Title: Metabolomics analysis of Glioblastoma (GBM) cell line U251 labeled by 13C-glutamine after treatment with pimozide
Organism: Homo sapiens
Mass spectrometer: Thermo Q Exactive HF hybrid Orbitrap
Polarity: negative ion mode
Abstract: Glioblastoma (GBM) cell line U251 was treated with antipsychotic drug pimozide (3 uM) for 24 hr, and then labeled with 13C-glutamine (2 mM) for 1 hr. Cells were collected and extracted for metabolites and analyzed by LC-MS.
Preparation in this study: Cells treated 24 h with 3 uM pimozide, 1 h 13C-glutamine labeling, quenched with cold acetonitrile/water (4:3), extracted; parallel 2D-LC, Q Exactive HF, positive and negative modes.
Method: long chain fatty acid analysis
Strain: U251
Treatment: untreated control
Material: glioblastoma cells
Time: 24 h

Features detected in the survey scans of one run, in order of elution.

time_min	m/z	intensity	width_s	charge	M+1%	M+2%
20.35	750.548	8.8e4	2	1	42	-
20.35	794.573	8.7e4	3	1	47	-
20.35	273.134	8.3e4	3	-	-	-
20.35	776.564	7.4e4	2	-	-	-
20.35	231.088	6.7e4	3	-	-	-
20.35	259.119	8.2e4	4	-	-	-
20.35	369.039	6.3e4	80	-	-	-
20.36	351.009	9.9e4	80	-	-	-
20.36	213.016	7.3e4	48	-	-	-
20.36	192.990	6.4e4	80	-	-	-
20.36	196.026	3.4e5	4	-	-	-
20.36	209.005	1.7e5	79	-	-	-
20.36	223.020	1.1e5	69	-	-	-
20.36	255.026	9.6e4	76	-	-	-
20.36	301.012	8.9e4	79	-	-	-
20.36	287.033	6.8e4	75	-	-	-
20.36	180.990	9.1e4	79	-	-	-
20.36	336.992	7.2e4	80	-	-	-
20.36	383.017	6.8e4	80	-	-	-
20.36	401.005	6.6e4	80	-	-	-
20.36	241.011	2.2e5	79	-	-	-
20.36	305.024	1.3e5	79	-	-	-
20.36	337.030	1.1e5	80	-	-	-
20.36	286.996	8.4e4	79	-	-	-
20.36	267.008	7.5e4	80	-	-	-
20.36	469.032	7.2e4	80	-	-	-
20.36	191.014	6.8e4	50	-	-	-
20.37	269.005	8.4e4	79	-	-	-
20.37	224.998	8.4e4	80	-	-	-
20.37	356.999	7.1e4	80	-	-	-
20.37	333.018	8.5e4	79	-	-	-
20.37	299.015	6.1e4	79	-	-	-
20.37	201.958	1.4e5	5	-	-	-
20.37	319.003	9.7e4	80	-	-	-
20.37	218.989	9.6e4	80	-	-	-
20.37	387.030	9.4e4	80	-	-	-
20.37	339.009	9.2e4	80	-	-	-
20.37	283.002	7.9e4	79	-	-	-
20.37	284.999	7.6e4	80	-	-	-
20.37	291.008	2.7e5	79	-	-	-
20.37	259.001	2.5e5	80	1	8	-
20.37	273.017	2.0e5	79	-	-	-
20.37	323.014	2.0e5	80	-	-	-
20.37	226.995	1.9e5	79	-	-	-
20.37	341.005	1.9e5	80	-	-	-
20.37	373.012	1.5e5	80	-	-	-
20.37	405.019	1.1e5	80	-	-	-
20.37	194.989	1.0e5	79	-	-	-
20.37	368.998	7.7e4	79	-	-	-
20.37	321.018	7.6e4	80	-	-	-
20.37	317.006	7.1e4	80	-	-	-
20.37	207.006	6.8e4	80	-	-	-
20.37	353.005	6.7e4	80	-	-	-
20.37	789.472	6.3e4	4	1	41	-
20.37	288.992	6.3e4	80	-	-	-
20.37	236.998	6.2e4	79	-	-	-
20.38	307.002	9.8e4	80	-	-	-
20.38	303.008	7.4e4	80	-	-	-
20.38	245.003	6.9e4	80	-	-	-
20.38	664.310	2.4e5	2	1	33	9
20.38	276.992	1.6e5	80	-	-	-
20.38	244.986	8.8e4	79	-	-	-
20.38	281.005	6.6e4	80	-	-	-
20.38	268.986	6.4e4	80	-	-	-
20.38	200.999	6.3e4	80	-	-	-
20.38	332.999	6.3e4	80	-	-	-
20.39	308.999	1.9e5	80	-	-	-
20.39	289.011	9.2e4	80	-	-	-
20.39	437.026	8.3e4	80	-	-	-
20.39	228.991	7.1e4	79	-	-	-
20.40	326.989	8.9e4	80	-	-	-
20.40	250.995	7.7e4	80	-	-	-
20.40	238.995	6.3e4	80	-	-	-
20.42	296.999	7.3e4	80	-	-	-
20.42	391.001	1.1e5	80	-	-	-
20.42	305.004	6.6e4	80	-	-	-
20.43	635.491	6.8e4	4	-	-	-
20.44	649.507	8.2e4	4	1	45	-
20.46	627.552	1.3e5	4	1	23	-
20.46	599.530	1.7e5	4	1	38	-
20.46	723.501	7.5e4	4	1	59	-
20.47	626.548	3.3e5	4	-	-	-
20.47	677.548	1.9e5	4	1	43	13
20.47	601.528	6.3e4	3	-	-	-
20.49	239.060	2.2e5	3	-	-	-
20.54	409.406	7.1e4	3	1	34	-
20.54	778.579	7.2e4	15	-	-	-
20.55	625.507	8.5e4	4	-	-	-
20.56	611.492	6.1e4	3	-	-	-
20.65	767.490	9.3e4	9	-	-	-
20.68	651.522	1.3e5	9	1	42	21
20.68	637.507	1.1e5	8	1	46	-
20.69	793.505	1.6e5	6	1	51	-
20.75	748.390	1.1e5	2	1	38	11
20.75	734.373	8.1e4	2	1	33	-
20.77	549.526	6.7e4	3	1	43	-
20.79	743.489	2.9e5	8	1	44	-
20.86	709.565	6.1e4	3	1	43	-
20.88	677.540	6.4e4	8	1	44	-
20.89	423.421	1.8e5	2	1	30	-
